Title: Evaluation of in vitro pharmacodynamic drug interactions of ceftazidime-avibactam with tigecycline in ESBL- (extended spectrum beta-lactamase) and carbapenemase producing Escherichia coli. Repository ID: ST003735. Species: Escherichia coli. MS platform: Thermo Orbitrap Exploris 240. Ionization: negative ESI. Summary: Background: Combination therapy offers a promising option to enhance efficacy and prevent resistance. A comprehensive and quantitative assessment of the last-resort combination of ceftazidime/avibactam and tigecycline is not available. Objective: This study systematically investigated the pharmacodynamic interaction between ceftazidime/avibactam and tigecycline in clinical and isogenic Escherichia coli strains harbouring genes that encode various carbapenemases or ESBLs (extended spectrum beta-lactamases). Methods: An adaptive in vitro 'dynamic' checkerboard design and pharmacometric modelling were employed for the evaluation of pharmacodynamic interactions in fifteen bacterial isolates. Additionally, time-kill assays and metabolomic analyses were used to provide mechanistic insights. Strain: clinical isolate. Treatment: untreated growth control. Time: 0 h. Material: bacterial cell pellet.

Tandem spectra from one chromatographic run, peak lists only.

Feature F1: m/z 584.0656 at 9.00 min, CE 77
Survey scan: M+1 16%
{92.048, 887}; {141.017, 769}; {174.051, 999}; {256.054, 48}

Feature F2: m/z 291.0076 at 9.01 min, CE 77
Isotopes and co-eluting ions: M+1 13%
{59.014, 999}; {127.001, 465}; {141.017, 220}

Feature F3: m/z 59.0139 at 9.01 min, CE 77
{41.947, 371}; {59.014, 999}

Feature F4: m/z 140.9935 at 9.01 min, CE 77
{59.014, 999}

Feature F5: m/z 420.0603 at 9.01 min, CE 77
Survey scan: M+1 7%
{59.014, 437}; {92.048, 999}; {107.080, 30}; {141.017, 287}; {174.051, 588}; {212.802, 30}; {347.833, 31}

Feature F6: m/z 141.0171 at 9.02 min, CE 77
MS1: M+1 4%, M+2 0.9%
{59.014, 999}

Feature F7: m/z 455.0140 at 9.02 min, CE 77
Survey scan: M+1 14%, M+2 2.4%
{59.014, 999}; {127.001, 879}; {141.017, 810}; {209.005, 29}; {223.020, 35}

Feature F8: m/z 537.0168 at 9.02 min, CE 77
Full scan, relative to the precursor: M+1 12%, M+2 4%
{59.014, 696}; {127.001, 727}; {141.017, 999}; {209.004, 42}; {223.020, 32}

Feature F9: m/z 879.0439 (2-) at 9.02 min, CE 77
{222.992, 30}; {223.020, 712}; {305.023, 999}; {387.026, 255}; {469.027, 23}

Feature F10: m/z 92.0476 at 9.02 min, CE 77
{44.514, 13}; {53.090, 13}; {67.889, 13}; {92.048, 999}

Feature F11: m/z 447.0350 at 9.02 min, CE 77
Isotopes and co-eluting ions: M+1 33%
{59.014, 617}; {98.007, 54}; {118.970, 285}; {118.979, 49}; {201.026, 999}; {365.681, 60}

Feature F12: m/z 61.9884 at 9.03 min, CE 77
{45.993, 84}; {61.988, 999}

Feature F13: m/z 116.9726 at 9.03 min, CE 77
{59.014, 999}; {61.084, 225}; {73.030, 402}; {99.926, 291}

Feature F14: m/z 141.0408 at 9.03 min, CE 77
{59.014, 999}

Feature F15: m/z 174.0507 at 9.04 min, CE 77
{59.014, 84}; {92.048, 999}

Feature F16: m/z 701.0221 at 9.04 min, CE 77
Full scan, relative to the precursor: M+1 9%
{127.001, 550}; {141.017, 999}; {209.005, 87}; {223.020, 81}; {291.009, 56}; {305.025, 42}

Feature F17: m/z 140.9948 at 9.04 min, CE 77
{59.014, 999}

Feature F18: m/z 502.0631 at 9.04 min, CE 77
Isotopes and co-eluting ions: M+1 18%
{59.014, 508}; {92.048, 999}; {98.084, 59}; {141.017, 474}; {162.143, 67}; {174.051, 618}; {345.400, 61}

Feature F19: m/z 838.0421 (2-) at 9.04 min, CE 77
{189.871, 853}; {708.741, 999}

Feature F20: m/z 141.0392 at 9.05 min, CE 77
{59.014, 999}

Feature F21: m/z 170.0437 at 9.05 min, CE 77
{59.014, 79}; {88.041, 999}; {153.066, 49}; {156.939, 43}

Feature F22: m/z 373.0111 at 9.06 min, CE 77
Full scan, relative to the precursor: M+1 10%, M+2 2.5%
{59.014, 999}; {127.001, 733}; {141.017, 536}

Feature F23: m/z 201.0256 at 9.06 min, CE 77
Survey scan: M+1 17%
{59.014, 999}; {119.017, 49}; {183.128, 30}; {193.138, 28}; {201.026, 77}

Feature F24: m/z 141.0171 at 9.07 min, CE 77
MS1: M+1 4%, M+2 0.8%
{59.014, 999}

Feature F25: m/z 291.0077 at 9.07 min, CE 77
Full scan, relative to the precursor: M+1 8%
{59.014, 999}; {78.036, 25}; {99.954, 26}; {127.002, 509}; {141.017, 261}

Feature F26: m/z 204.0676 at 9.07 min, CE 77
{59.014, 37}; {76.032, 692}; {122.065, 999}; {160.198, 20}

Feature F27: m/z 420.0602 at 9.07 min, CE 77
{59.014, 376}; {92.048, 999}; {120.859, 127}; {141.018, 291}; {174.051, 534}; {226.923, 136}; {306.087, 142}

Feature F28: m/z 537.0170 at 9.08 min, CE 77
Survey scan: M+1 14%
{59.014, 716}; {116.104, 21}; {127.002, 712}; {141.017, 999}; {209.005, 73}; {272.718, 28}; {462.444, 23}

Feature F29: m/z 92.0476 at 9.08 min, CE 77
{45.859, 17}; {72.414, 20}; {83.645, 17}; {92.048, 999}

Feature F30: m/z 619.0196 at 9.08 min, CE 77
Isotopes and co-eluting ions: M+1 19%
{127.001, 706}; {141.017, 999}; {209.004, 53}; {220.078, 21}; {223.020, 72}; {291.007, 25}; {483.180, 24}

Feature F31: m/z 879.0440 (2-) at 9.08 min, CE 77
{190.542, 36}; {223.020, 753}; {294.394, 41}; {305.023, 999}; {387.027, 318}; {1180.852, 47}; {1326.247, 46}

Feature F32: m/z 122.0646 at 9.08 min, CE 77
{76.032, 999}; {122.065, 204}

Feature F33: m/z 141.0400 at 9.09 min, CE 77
{59.014, 999}

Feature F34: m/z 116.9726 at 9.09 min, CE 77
{41.131, 222}; {48.484, 210}; {49.799, 217}; {52.257, 215}; {59.014, 999}

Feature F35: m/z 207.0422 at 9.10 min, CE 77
{61.988, 999}; {76.032, 67}; {101.981, 25}; {122.065, 132}

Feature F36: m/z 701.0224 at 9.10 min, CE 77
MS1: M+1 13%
{82.919, 29}; {99.932, 31}; {102.084, 27}; {127.001, 540}; {141.017, 999}; {209.005, 80}; {223.021, 88}; {291.011, 41}
{305.026, 49}; {329.719, 30}; {658.746, 33}

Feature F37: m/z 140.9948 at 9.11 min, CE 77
{59.014, 999}

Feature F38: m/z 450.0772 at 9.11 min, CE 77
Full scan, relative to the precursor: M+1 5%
{59.014, 128}; {76.032, 149}; {85.954, 22}; {122.065, 999}; {123.020, 20}; {141.017, 87}; {194.154, 21}; {204.067, 304}
{386.877, 21}

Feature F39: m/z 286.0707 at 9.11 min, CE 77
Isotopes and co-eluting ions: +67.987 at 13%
{55.062, 50}; {59.014, 68}; {76.031, 350}; {122.065, 999}; {204.068, 50}

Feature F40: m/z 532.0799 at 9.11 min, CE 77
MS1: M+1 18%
{59.014, 165}; {76.032, 138}; {94.939, 32}; {114.115, 32}; {122.065, 999}; {141.018, 111}; {204.068, 416}

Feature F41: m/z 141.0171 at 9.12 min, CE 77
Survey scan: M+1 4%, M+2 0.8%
{59.014, 999}

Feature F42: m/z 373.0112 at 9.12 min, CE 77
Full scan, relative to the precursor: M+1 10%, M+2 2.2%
{59.014, 999}; {92.044, 25}; {127.002, 776}; {141.017, 544}; {144.010, 26}; {190.805, 29}

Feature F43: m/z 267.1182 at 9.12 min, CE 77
{76.032, 479}; {122.065, 999}; {267.119, 32}

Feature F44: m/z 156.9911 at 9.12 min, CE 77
{46.157, 61}; {59.014, 999}; {70.800, 67}; {76.411, 56}; {91.867, 60}; {95.826, 56}; {112.923, 56}

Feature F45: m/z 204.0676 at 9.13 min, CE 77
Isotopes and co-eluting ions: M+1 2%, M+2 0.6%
{59.014, 20}; {76.032, 735}; {122.065, 999}

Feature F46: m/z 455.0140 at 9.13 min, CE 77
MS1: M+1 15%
{59.014, 999}; {127.001, 749}; {141.017, 700}; {266.123, 36}; {443.381, 34}

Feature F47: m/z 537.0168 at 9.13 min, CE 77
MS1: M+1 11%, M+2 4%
{57.011, 31}; {59.014, 743}; {127.001, 725}; {141.017, 999}; {192.168, 36}; {194.949, 35}; {209.005, 57}; {223.021, 42}
{516.279, 33}

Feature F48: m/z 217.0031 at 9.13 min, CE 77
{59.014, 999}; {173.090, 44}; {174.992, 275}; {217.005, 56}

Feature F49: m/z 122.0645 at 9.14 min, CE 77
{76.032, 999}; {122.065, 257}

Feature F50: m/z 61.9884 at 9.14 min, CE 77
{45.994, 90}; {61.988, 999}

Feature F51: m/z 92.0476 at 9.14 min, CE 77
{44.150, 23}; {92.048, 999}

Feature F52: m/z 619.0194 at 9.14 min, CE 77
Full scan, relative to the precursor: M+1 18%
{127.001, 543}; {141.017, 999}; {143.831, 49}; {209.004, 54}; {223.020, 72}; {294.890, 37}; {327.199, 39}; {443.708, 49}
{472.950, 45}

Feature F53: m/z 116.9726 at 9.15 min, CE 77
{59.014, 999}; {73.030, 559}

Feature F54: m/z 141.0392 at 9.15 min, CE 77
{59.014, 999}

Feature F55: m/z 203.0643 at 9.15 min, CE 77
{59.014, 528}; {75.028, 346}; {76.032, 448}; {103.014, 85}; {121.061, 999}; {122.065, 136}

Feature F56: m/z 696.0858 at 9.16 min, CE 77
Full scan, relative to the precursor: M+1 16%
{76.032, 86}; {92.097, 50}; {98.032, 48}; {122.064, 999}; {141.017, 353}; {171.848, 52}; {204.068, 616}; {303.007, 51}

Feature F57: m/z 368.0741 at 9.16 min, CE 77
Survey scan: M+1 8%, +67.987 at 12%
{52.065, 24}; {59.014, 110}; {76.032, 228}; {93.105, 22}; {122.065, 999}; {166.069, 26}; {204.068, 102}

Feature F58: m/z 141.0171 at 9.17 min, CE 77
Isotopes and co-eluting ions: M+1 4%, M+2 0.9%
{59.014, 999}

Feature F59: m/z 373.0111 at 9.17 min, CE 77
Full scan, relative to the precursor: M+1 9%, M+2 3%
{59.014, 999}; {93.069, 39}; {127.001, 731}; {141.017, 598}

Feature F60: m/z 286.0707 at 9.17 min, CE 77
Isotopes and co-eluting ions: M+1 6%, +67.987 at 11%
{59.014, 60}; {67.955, 41}; {76.032, 317}; {93.962, 43}; {122.064, 999}; {146.181, 39}; {204.068, 51}; {253.062, 44}

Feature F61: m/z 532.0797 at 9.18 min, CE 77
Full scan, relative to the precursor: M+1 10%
{59.014, 133}; {76.032, 136}; {122.065, 999}; {141.017, 118}; {163.016, 28}; {181.800, 27}; {204.068, 445}; {402.002, 31}

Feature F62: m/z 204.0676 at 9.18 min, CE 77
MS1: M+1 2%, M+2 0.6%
{76.032, 709}; {122.065, 999}

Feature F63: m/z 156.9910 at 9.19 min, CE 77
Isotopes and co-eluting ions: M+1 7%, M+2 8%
{59.014, 999}; {112.996, 49}; {126.029, 47}

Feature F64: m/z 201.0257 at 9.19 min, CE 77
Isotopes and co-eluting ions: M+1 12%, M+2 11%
{59.014, 999}; {119.018, 33}; {157.037, 54}; {201.026, 48}

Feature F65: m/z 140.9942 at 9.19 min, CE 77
{59.014, 999}

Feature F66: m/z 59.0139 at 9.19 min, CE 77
{47.807, 398}; {59.014, 999}

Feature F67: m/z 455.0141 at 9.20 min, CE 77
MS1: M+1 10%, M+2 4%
{59.014, 999}; {127.002, 784}; {139.990, 55}; {141.017, 861}; {265.964, 62}

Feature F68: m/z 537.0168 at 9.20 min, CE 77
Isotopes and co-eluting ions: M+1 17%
{59.014, 839}; {122.937, 54}; {127.002, 744}; {128.062, 50}; {141.017, 999}; {153.960, 67}; {281.092, 57}

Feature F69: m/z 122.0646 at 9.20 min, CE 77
{76.032, 999}; {122.065, 221}

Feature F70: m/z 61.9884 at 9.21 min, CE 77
{45.994, 75}; {61.988, 999}

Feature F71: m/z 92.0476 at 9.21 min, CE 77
{42.989, 25}; {50.421, 29}; {55.738, 25}; {92.048, 999}

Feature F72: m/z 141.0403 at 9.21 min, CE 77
{59.014, 999}

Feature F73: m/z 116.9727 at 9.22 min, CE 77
{59.014, 999}; {73.030, 785}; {99.926, 779}

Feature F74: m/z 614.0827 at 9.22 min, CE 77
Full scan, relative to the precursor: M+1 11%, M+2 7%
{122.065, 999}; {141.017, 267}; {204.067, 621}; {411.133, 90}
